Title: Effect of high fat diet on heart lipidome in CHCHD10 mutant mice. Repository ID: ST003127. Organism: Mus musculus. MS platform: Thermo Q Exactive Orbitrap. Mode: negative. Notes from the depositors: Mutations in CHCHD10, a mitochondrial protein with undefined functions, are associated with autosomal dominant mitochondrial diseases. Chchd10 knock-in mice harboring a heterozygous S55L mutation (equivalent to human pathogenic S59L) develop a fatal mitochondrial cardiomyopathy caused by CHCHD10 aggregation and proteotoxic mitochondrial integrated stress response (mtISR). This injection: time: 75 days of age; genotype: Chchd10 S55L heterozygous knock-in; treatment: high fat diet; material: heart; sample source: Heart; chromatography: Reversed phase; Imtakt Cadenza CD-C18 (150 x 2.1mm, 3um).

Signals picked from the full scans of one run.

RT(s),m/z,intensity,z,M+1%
368,681.4104,8.0e4,-,-
368,728.2761,7.4e4,-,-
369,532.2983,4.2e5,1,31
369,1087.6352,2.6e5,1,64
369,1557.0114,2.2e5,1,59
369,347.2590,7.4e4,-,-
369,640.2569,6.9e4,-,-
370,1530.9938,5.3e5,1,95
370,1052.6537,4.9e5,1,62
370,670.2886,4.0e5,1,35
370,584.3206,2.7e5,1,17
370,1120.6359,2.6e5,1,60
370,1025.6354,2.5e5,1,73
370,299.2590,1.9e5,-,-
370,1119.6259,1.8e5,-,-
370,584.3581,1.8e5,-,-
370,654.3115,1.4e5,-,-
370,1547.9863,1.3e5,1,76
370,1093.6227,1.2e5,1,30
370,1188.6218,1.2e5,-,-
370,540.0064,1.2e5,-,-
370,540.6678,1.2e5,-,-
370,834.5328,1.1e5,-,-
370,255.2325,1.0e5,-,-
370,693.2942,1.0e5,-,-
370,1233.6064,7.6e4,-,-
371,676.3055,6.1e5,1,40
371,624.2915,5.3e5,-,-
371,1171.6403,3.2e5,1,39
371,625.3104,3.0e5,1,33
371,660.2900,2.4e5,1,31
371,688.2614,2.1e5,1,28
371,692.0002,2.0e5,-,-
371,1023.6418,1.7e5,-,-
371,1598.9806,1.4e5,-,-
371,1165.6194,1.3e5,-,-
371,1155.6215,1.2e5,1,31
371,1134.5807,1.1e5,1,41
371,727.2647,1.1e5,-,-
371,754.2490,7.7e4,-,-
371,1239.6253,7.6e4,-,-
371,271.2279,7.1e4,-,-
372,325.2747,2.4e5,1,21
372,685.2537,2.2e5,1,68
372,249.9779,1.9e5,-,-
372,738.2767,1.7e5,-,-
372,692.2800,1.7e5,-,-
372,235.9259,1.6e5,-,-
372,744.2932,1.3e5,1,34
372,753.2421,9.3e4,-,-
372,600.2875,8.4e4,-,-
372,1187.6120,8.1e4,-,-
372,677.2807,6.3e4,-,-
372,628.3472,5.8e4,-,-
372,708.2437,5.6e4,-,-
374,351.2208,2.0e5,-,-
374,422.2679,1.0e5,-,-
374,641.2822,7.0e4,-,-
374,666.2761,6.5e4,-,-
374,640.3478,5.8e4,-,-
375,269.2122,4.9e5,1,24
375,1136.7091,2.9e5,1,65
375,1085.7139,1.7e5,1,69
375,1565.0556,8.6e4,-,-
376,693.3484,1.6e5,1,36
376,1153.6953,1.0e5,-,-
376,771.3366,9.5e4,-,-
376,718.3164,7.5e4,-,-
376,617.4160,6.4e4,-,-
377,1101.7822,6.5e5,1,54
377,563.3616,5.3e5,1,24
377,625.3617,4.6e5,1,27
377,709.3654,3.1e5,1,38
377,657.3517,2.5e5,-,-
377,553.3253,2.4e5,-,-
377,1013.7298,2.3e5,1,51
377,1169.7696,2.0e5,1,74
377,658.3697,1.7e5,-,-
377,703.3498,1.6e5,-,-
377,631.3492,1.2e5,-,-
377,640.3703,1.1e5,-,-
377,721.3208,8.9e4,1,61
377,236.1051,8.9e4,-,-
377,1100.7748,8.3e4,-,-
377,1230.7136,7.9e4,1,68
377,288.2919,7.4e4,-,-
377,777.3519,6.6e4,-,-
377,726.3540,6.0e4,-,-
377,1146.7092,5.6e4,-,-
378,484.3314,3.9e5,-,-
378,618.3181,3.7e5,-,-
378,1006.6859,2.9e5,1,48
378,1087.6930,2.5e5,1,71
378,1162.7262,2.3e5,1,52
378,650.3075,1.5e5,-,-
378,694.9941,1.2e5,1,44
378,497.2882,1.2e5,-,-
378,1111.7272,1.1e5,1,58
378,660.3495,9.5e4,-,-
378,589.3739,8.7e4,-,-
378,281.2481,7.9e4,-,-
378,571.3775,7.4e4,-,-
378,711.2706,6.9e4,-,-
378,650.9489,6.7e4,-,-
378,512.3622,6.7e4,-,-
378,761.3358,6.3e4,-,-
378,609.3502,5.7e4,-,-
378,309.1708,5.5e4,-,-
379,610.3363,2.9e5,1,27
379,702.3209,2.3e5,1,25
379,651.3251,1.0e5,-,-
379,725.3392,8.7e4,-,-
379,606.3414,8.0e4,-,-
381,1465.9693,3.5e5,-,-
381,999.6422,1.1e5,-,-
381,597.2827,1.0e5,-,-
381,483.2897,9.3e4,-,-
381,529.2946,8.2e4,-,-
381,719.3157,8.0e4,-,-
381,1155.6802,7.0e4,1,72
381,770.3087,5.5e4,-,-
381,644.3055,5.4e4,-,-
382,980.6704,6.6e5,1,54
382,947.6111,2.5e5,1,71
382,519.2661,2.0e5,-,-
382,1048.6578,1.8e5,1,63
382,552.2032,1.0e5,-,-
382,696.3043,9.6e4,-,-
382,686.3050,9.0e4,-,-
382,548.3014,8.2e4,-,-
382,1058.6022,8.2e4,-,-
382,928.0895,7.2e4,-,-
382,624.3055,6.6e4,-,-
382,718.2936,6.0e4,-,-
383,927.5464,4.1e5,1,41
383,550.2557,3.1e5,-,-
383,572.2378,2.2e5,1,20
383,536.2391,2.2e5,-,-
383,665.3605,2.1e5,1,37
383,582.2365,1.9e5,1,26
383,1041.6142,1.9e5,1,46
383,510.2370,1.7e5,-,-
383,691.0008,1.6e5,-,-
383,593.2069,1.3e5,-,-
383,255.2323,1.3e5,-,-
383,604.2274,1.3e5,-,-
383,650.2245,9.6e4,-,-
383,995.5328,9.6e4,-,-
383,597.2001,7.9e4,-,-
383,512.2339,6.9e4,-,-
384,588.2533,4.4e5,1,29
384,619.3195,1.9e5,1,38
384,553.2303,9.9e4,-,-
384,605.2445,9.7e4,-,-
384,640.2249,7.7e4,-,-
384,1109.6010,6.6e4,-,-
384,692.3182,5.6e4,-,-
384,672.2142,5.5e4,-,-
385,395.2471,2.0e5,1,21
385,656.2406,1.3e5,-,-
386,608.3571,7.0e4,-,-
386,659.3346,5.5e4,-,-
386,690.0042,5.3e4,-,-
388,938.6241,4.3e5,1,58
388,960.6055,2.2e5,1,65
388,638.3051,1.1e5,-,-
388,409.3074,1.0e5,-,-
388,1028.5927,5.5e4,-,-
389,621.3126,5.4e5,1,25
389,393.2412,2.6e5,1,21
389,569.2977,2.3e5,-,-
389,543.2963,1.9e5,-,-
389,531.3468,1.6e5,-,-
389,584.3581,1.5e5,1,34
389,689.3003,1.5e5,-,-
389,586.2893,1.0e5,-,-
389,953.5615,1.0e5,-,-
389,319.2278,9.7e4,-,-
389,673.2837,8.4e4,-,-
389,574.3165,8.3e4,-,-
389,288.2919,7.9e4,-,-
389,633.2682,7.3e4,-,-
389,545.2937,6.7e4,-,-
389,582.3414,6.1e4,-,-
390,993.6650,5.8e5,1,52
390,583.3151,5.1e5,1,29
390,489.2770,3.9e5,1,33
390,401.0864,2.9e5,1,18
390,615.2956,2.4e5,1,36
390,605.2968,2.4e5,1,31
390,626.2652,2.2e5,1,44
390,931.5795,1.9e5,1,35
390,970.6767,1.8e5,-,-
390,1013.7294,1.6e5,1,42
390,552.3186,1.4e5,-,-
390,637.2865,1.3e5,-,-
390,1061.6517,1.0e5,-,-
390,630.2621,9.5e4,-,-
390,585.2627,8.9e4,1,30
390,1091.6447,8.8e4,-,-
390,1074.6726,8.6e4,-,-
390,672.4224,6.6e4,-,-
390,634.8820,5.8e4,-,-
390,548.3339,5.6e4,-,-
391,447.0922,4.0e5,1,26
391,1006.6866,3.3e5,1,52
391,999.6424,2.2e5,1,51
391,963.6324,1.7e5,-,-
391,1002.5941,1.3e5,-,-
391,1472.9632,1.2e5,-,-
391,329.0469,1.2e5,-,-
391,483.3251,1.1e5,-,-
391,682.2562,7.9e4,-,-
391,1071.5961,7.9e4,-,-
391,1106.5788,6.6e4,-,-
391,542.2640,6.4e4,-,-
391,670.3203,5.3e4,-,-
392,576.2712,4.6e5,1,22
392,979.5771,4.5e5,1,67
392,614.2687,4.0e5,1,31
392,439.2731,2.8e5,-,-
392,562.2542,2.6e5,-,-
392,608.2526,2.1e5,1,42
392,598.2530,1.8e5,-,-
392,619.2221,1.6e5,1,52
392,281.2482,1.4e5,-,-
392,1054.6082,1.3e5,1,51
392,1084.5972,1.2e5,-,-
392,676.2391,1.0e5,-,-
392,1047.5648,9.8e4,-,-
392,579.2452,8.5e4,-,-
392,538.2490,7.1e4,-,-
393,231.9315,3.7e5,-,-
393,504.3094,2.3e5,-,-
393,536.2528,1.6e5,-,-
393,249.9779,1.4e5,-,-
393,578.2180,1.3e5,-,-
393,235.9257,1.0e5,-,-
393,630.2422,1.0e5,-,-
393,623.2175,9.9e4,-,-
393,631.2608,8.4e4,-,-
393,514.3063,7.2e4,-,-
395,1107.6469,3.2e5,1,41
395,1085.6647,2.7e5,1,51
395,464.3144,2.0e5,1,25
395,594.3434,1.9e5,1,46
395,483.2996,1.5e5,-,-
395,527.3259,6.9e4,-,-
396,1100.6033,4.8e5,1,53
396,1078.6169,2.8e5,1,50
396,698.2387,2.0e5,-,-
396,957.6346,1.6e5,1,61
396,1120.6700,7.7e4,-,-
396,1095.6564,7.2e4,-,-
396,1116.5767,7.1e4,-,-
396,1094.6535,6.3e4,-,-
397,1221.6292,3.2e5,1,65
397,592.3252,2.0e5,1,38
397,657.2798,1.7e5,1,22
397,699.2434,1.7e5,1,33
397,694.2430,1.1e5,1,48
397,660.3119,1.0e5,-,-
397,697.2888,1.0e5,-,-
397,248.9216,8.7e4,-,-
397,1168.5910,7.0e4,1,101
397,571.3532,6.7e4,-,-
397,1127.7128,6.0e4,-,-
397,598.9397,5.4e4,-,-
398,735.2957,5.4e5,1,31
398,684.2984,5.2e5,1,27
398,719.2795,2.6e5,1,44
398,683.2812,2.4e5,-,-
398,729.2789,2.2e5,1,29
398,511.3044,1.6e5,1,31
398,568.3256,1.6e5,-,-
398,803.2833,1.4e5,1,29
398,797.2659,1.3e5,1,35
398,1078.6625,1.3e5,-,-
398,751.2687,1.3e5,-,-
398,752.2851,1.1e5,-,-
398,819.2572,9.8e4,1,52
398,1124.6273,8.8e4,-,-
398,576.3075,7.4e4,-,-
398,767.2326,7.1e4,-,-
398,645.3353,6.9e4,-,-
398,725.2660,6.2e4,-,-
398,942.1046,6.1e4,-,-
398,766.2282,5.6e4,-,-
398,1185.5770,5.3e4,-,-
399,557.3625,1.3e5,1,41
399,787.2674,6.9e4,-,-
399,419.2565,6.6e4,-,-
399,769.2342,5.7e4,-,-
399,643.2860,5.4e4,-,-
400,595.3192,7.4e4,1,46
400,580.3615,5.6e4,-,-
402,681.2966,3.6e5,1,43
402,459.2942,2.8e5,1,30
402,671.2677,2.3e5,1,40
404,537.3202,5.3e4,-,-
405,550.3518,3.6e5,1,29
405,548.3022,1.8e5,1,28
405,475.2462,8.8e4,1,21
405,521.2834,5.6e4,1,38
405,458.2562,5.3e4,1,38
406,504.3100,5.1e5,1,27
406,622.3359,2.7e5,1,29
406,621.3352,2.4e5,-,-
406,571.3372,1.1e5,1,38
406,690.3232,6.9e4,-,-
406,494.3259,6.4e4,1,29
406,572.2972,5.3e4,-,-
410,620.3587,2.4e5,1,32
410,593.3407,9.9e4,-,-
412,580.3622,9.9e4,1,39
413,572.2586,5.3e5,1,26
413,873.5747,5.0e5,1,52
413,552.3675,4.0e5,1,27
413,895.5567,3.3e5,1,52
413,534.2609,3.2e5,1,23
413,556.2431,2.5e5,1,20
413,640.2464,2.0e5,1,21
413,566.2416,2.0e5,1,27
413,520.2450,1.8e5,-,-
413,494.2424,1.7e5,1,23
413,589.2505,1.5e5,1,22
413,634.2292,1.2e5,1,26
413,948.5958,1.0e5,1,40
413,624.2300,9.7e4,1,21
413,577.2115,9.6e4,1,38
413,963.5439,9.0e4,1,61
413,562.2296,8.1e4,1,31
413,980.5349,7.7e4,1,44
413,708.2338,6.3e4,-,-
413,993.5335,6.1e4,1,75
413,915.5859,5.9e4,1,34
413,918.9900,5.5e4,-,-
415,579.2920,1.8e5,1,32
415,588.2327,1.1e5,-,-
415,520.3854,9.6e4,1,32
415,537.2353,9.1e4,1,19
415,970.5778,7.0e4,-,-
415,647.2799,6.8e4,1,36
415,656.2201,6.7e4,-,-
415,596.2829,6.7e4,1,37
415,641.2198,6.5e4,-,-
415,536.2081,6.0e4,1,31
415,606.2407,5.3e4,-,-
416,956.1204,8.9e4,1,30
419,647.3511,6.1e4,1,47
419,547.2983,5.7e4,-,-
419,472.3649,5.5e4,1,39
421,574.3171,2.1e5,1,38
421,283.2644,9.1e4,1,23
421,899.5911,6.5e4,1,52
422,534.2820,1.3e5,1,22
423,547.2778,4.1e5,1,31
423,598.2746,3.0e5,1,31
423,560.2770,1.9e5,1,23
423,925.6073,1.4e5,1,56
423,498.3804,1.3e5,1,36
423,546.2608,1.2e5,-,-
423,947.5880,1.1e5,-,-
423,592.2582,1.1e5,1,31
423,615.2662,9.7e4,1,26
423,646.3752,9.2e4,1,27
423,660.2458,7.7e4,1,38
423,614.2483,7.4e4,-,-
423,650.2462,5.5e4,1,34
424,309.2802,1.9e5,1,21
424,438.3004,1.6e5,1,22
424,582.2590,1.6e5,1,20
424,520.2587,1.0e5,-,-
424,666.2624,9.6e4,1,40
428,492.3102,8.3e4,1,27
429,636.3505,3.5e5,1,33
429,271.2282,3.0e5,1,18
429,585.3528,2.0e5,1,31
429,558.3339,8.8e4,1,30
429,624.3332,8.6e4,1,41
429,653.3422,6.0e4,1,33
430,704.3380,1.2e5,1,36
430,508.3409,9.6e4,1,27
430,620.3350,8.7e4,-,-
431,464.3165,1.5e5,1,30
433,550.3176,1.4e5,1,30
435,594.3789,1.2e5,1,40
435,437.2682,6.8e4,1,24
435,613.3368,5.8e4,1,32
439,626.3490,1.2e5,1,36
439,488.3156,5.7e4,1,30
442,642.3629,1.2e5,-,-
444,772.3244,2.1e5,-,-
444,721.3282,1.4e5,-,-
444,654.3452,1.3e5,-,-
444,694.3076,1.0e5,-,-
444,576.3328,1.0e5,-,-
444,788.2988,1.0e5,-,-
444,756.3085,9.7e4,-,-
444,382.2212,7.2e4,-,-
